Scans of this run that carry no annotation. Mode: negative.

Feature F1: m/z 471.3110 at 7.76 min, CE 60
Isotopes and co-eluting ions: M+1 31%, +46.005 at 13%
{"mzs": [54.707,92.339,92.344,97.174,123.018,197.473,247.329,372.349],
 "intensities": [18.9,23.8,100.0,20.8,21.1,20.8,22.1,23.4]}

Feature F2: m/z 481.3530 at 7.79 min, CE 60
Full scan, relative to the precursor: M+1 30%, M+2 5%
{"mzs": [87.001,96.959,184.835,220.984,448.361,453.226,453.454],
 "intensities": [22.1,100.0,25.4,26.3,24.9,23.1,24.9]}

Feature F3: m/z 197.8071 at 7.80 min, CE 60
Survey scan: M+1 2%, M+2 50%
{"mzs": [61.987,160.841,162.838],
 "intensities": [12.4,27.5,100.0]}

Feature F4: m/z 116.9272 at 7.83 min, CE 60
{"mzs": [99.924,100.924,116.927],
 "intensities": [100.0,11.6,13.9]}

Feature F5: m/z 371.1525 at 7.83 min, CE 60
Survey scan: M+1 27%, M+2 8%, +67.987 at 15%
{"mzs": [99.924,257.908,295.834,361.323],
 "intensities": [100.0,21.8,23.1,20.9]}

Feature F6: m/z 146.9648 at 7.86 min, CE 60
{"mzs": [58.958,61.987,87.924],
 "intensities": [3.4,100.0,7.6]}

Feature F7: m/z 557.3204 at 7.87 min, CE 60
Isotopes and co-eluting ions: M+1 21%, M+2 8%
{"mzs": [57.942,59.975,61.987,73.876,76.111,87.029,297.874,331.126,334.022,411.174,465.397,467.776,485.233,521.042],
 "intensities": [3.3,3.9,100.0,3.6,3.7,3.7,4.1,4.4,4.2,4.4,5.1,4.3,4.1,4.6]}

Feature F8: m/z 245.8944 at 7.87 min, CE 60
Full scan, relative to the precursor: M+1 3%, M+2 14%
{"mzs": [61.987],
 "intensities": [100.0]}

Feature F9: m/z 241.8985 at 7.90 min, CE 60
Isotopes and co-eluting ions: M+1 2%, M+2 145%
{"mzs": [61.987,103.919],
 "intensities": [19.2,100.0]}

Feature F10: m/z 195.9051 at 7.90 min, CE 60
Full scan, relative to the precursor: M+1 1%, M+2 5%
{"mzs": [61.987,103.919,160.841],
 "intensities": [22.0,100.0,91.6]}

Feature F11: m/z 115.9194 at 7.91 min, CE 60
{"mzs": [99.924,100.924,115.919],
 "intensities": [100.0,3.1,8.3]}

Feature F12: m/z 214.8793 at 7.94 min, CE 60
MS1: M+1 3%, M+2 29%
{"mzs": [61.987,122.893,144.008],
 "intensities": [57.5,100.0,11.0]}

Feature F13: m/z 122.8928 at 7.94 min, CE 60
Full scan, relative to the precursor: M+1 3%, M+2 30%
{"mzs": [70.927,79.103,113.115],
 "intensities": [87.5,95.8,100.0]}

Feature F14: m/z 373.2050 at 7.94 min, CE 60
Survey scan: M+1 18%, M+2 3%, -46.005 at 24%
{"mzs": [79.956,92.344],
 "intensities": [100.0,12.7]}

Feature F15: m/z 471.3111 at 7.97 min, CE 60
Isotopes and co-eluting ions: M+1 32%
{"mzs": [53.759,54.576,57.349,92.344,106.824,114.520,178.633,219.655,240.070,269.487,309.962,379.111],
 "intensities": [22.8,22.9,21.2,100.0,26.8,25.0,31.5,29.0,29.8,27.0,30.4,30.6]}

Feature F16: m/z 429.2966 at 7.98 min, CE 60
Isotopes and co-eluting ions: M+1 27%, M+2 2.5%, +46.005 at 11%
{"mzs": [59.015,72.044,74.023,85.060,87.055,99.055,107.075,113.116,118.907,179.815,183.174,199.925,207.000,313.837,425.396],
 "intensities": [17.5,31.3,21.2,23.1,100.0,79.7,18.9,22.6,18.9,21.5,25.2,18.2,19.9,19.8,21.1]}

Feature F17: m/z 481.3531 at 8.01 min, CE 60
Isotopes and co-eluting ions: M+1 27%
{"mzs": [77.404,82.974,88.182,92.340,97.118,104.474,127.545,354.861],
 "intensities": [39.3,39.7,40.6,100.0,46.1,39.2,47.4,42.0]}

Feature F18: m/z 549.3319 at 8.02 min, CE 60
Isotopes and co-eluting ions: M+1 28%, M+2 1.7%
{"mzs": [61.987,115.919,306.822,345.428],
 "intensities": [100.0,3.1,3.6,3.1]}

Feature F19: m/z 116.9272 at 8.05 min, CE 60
{"mzs": [99.924,100.924,116.927],
 "intensities": [100.0,11.4,12.3]}

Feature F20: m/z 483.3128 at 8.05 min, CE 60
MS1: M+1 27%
{"mzs": [94.001,158.956,224.841,377.311,391.151],
 "intensities": [100.0,94.1,93.9,89.0,97.3]}

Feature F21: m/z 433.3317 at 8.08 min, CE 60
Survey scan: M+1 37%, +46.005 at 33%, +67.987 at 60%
{"mzs": [225.985,248.198,274.695,342.001,349.220],
 "intensities": [83.2,70.5,63.7,65.6,100.0]}

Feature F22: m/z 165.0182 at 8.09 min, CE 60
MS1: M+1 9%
{"mzs": [61.987,64.989,72.949,153.042],
 "intensities": [100.0,36.8,44.8,58.5]}

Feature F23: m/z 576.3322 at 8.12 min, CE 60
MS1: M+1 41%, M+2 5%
{"mzs": [95.890,140.049,141.052,142.065,215.211,284.829,358.137],
 "intensities": [12.2,100.0,15.8,16.0,15.4,14.9,17.0]}

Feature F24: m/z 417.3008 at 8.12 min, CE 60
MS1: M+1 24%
{"mzs": [52.394,55.308,60.547,72.815,78.753,86.299,92.343,119.470,150.473,401.047],
 "intensities": [36.1,40.4,47.0,44.8,45.7,45.0,100.0,50.7,51.7,71.4]}

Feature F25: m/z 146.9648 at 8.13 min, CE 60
{"mzs": [61.987,87.924],
 "intensities": [100.0,3.1]}

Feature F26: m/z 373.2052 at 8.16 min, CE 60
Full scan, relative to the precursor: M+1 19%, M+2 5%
{"mzs": [79.956],
 "intensities": [100.0]}

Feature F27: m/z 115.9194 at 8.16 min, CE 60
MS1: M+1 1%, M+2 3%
{"mzs": [99.924,100.924,115.919],
 "intensities": [100.0,3.6,10.7]}

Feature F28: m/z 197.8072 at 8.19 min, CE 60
{"mzs": [59.920,61.987,160.841,162.838],
 "intensities": [3.2,36.1,35.1,100.0]}

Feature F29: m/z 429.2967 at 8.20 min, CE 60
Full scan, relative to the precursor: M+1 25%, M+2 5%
{"mzs": [53.956,74.023,87.055,99.055,111.978,209.880,322.165],
 "intensities": [18.5,20.2,100.0,27.3,22.4,23.7,23.1]}

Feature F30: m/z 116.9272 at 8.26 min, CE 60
{"mzs": [99.924,100.924,116.927],
 "intensities": [100.0,11.4,13.5]}

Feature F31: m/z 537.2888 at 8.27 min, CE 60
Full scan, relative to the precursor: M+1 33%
{"mzs": [55.039,61.987,74.058,78.957,79.956,95.950,96.959,97.909,146.977,160.032,162.838,231.209,311.793,338.694,384.116,432.402],
 "intensities": [6.4,13.6,7.4,9.7,43.0,11.1,100.0,8.1,10.2,8.4,10.0,7.8,9.6,10.0,9.5,8.9]}

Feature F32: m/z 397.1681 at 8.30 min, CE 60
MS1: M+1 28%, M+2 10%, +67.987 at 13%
{"mzs": [68.009,99.924,116.927,120.978,122.888],
 "intensities": [21.9,100.0,33.0,20.2,21.0]}

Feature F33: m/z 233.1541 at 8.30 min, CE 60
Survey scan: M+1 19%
{"mzs": [53.344,55.794,60.537,66.568,92.342,109.227,220.885,233.154],
 "intensities": [16.2,17.0,18.1,16.1,76.4,22.7,25.3,100.0]}

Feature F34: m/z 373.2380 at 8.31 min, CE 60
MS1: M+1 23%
{"mzs": [79.956,111.574,115.808,117.326,121.064,149.060,162.634,195.590],
 "intensities": [100.0,3.4,3.6,3.5,15.7,41.3,4.0,3.9]}

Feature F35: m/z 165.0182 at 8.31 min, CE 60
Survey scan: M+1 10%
{"mzs": [61.987,89.924,109.015,127.135],
 "intensities": [73.2,100.0,55.2,48.0]}

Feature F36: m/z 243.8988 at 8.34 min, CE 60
{"mzs": [61.987],
 "intensities": [100.0]}

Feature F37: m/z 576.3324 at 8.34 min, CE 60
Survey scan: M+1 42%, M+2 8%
{"mzs": [58.060,75.090,140.049,142.065,168.044],
 "intensities": [7.1,6.5,100.0,15.5,7.8]}

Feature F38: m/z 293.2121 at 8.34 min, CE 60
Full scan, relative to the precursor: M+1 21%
{"mzs": [50.692,54.730,92.342,125.170,179.188,179.844,199.635,243.919],
 "intensities": [15.4,15.1,100.0,18.3,19.0,21.2,21.5,19.3]}

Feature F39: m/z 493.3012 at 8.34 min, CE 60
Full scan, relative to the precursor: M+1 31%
{"mzs": [55.009,62.935,96.959,164.029,175.051,198.017,365.670],
 "intensities": [66.3,61.0,94.6,100.0,78.1,77.2,89.7]}

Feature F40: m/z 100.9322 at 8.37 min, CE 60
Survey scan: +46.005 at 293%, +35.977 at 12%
{"mzs": [58.936,65.917,100.932],
 "intensities": [14.2,18.9,100.0]}

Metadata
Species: Rattus norvegicus
MS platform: Thermo Q Exactive Orbitrap
Dose: 0.315 g/kg body weight
Health: CCl4-induced liver fibrosis
Treatment: Rhododendron molle extract
Time: 2 weeks
Material: feces
Dataset: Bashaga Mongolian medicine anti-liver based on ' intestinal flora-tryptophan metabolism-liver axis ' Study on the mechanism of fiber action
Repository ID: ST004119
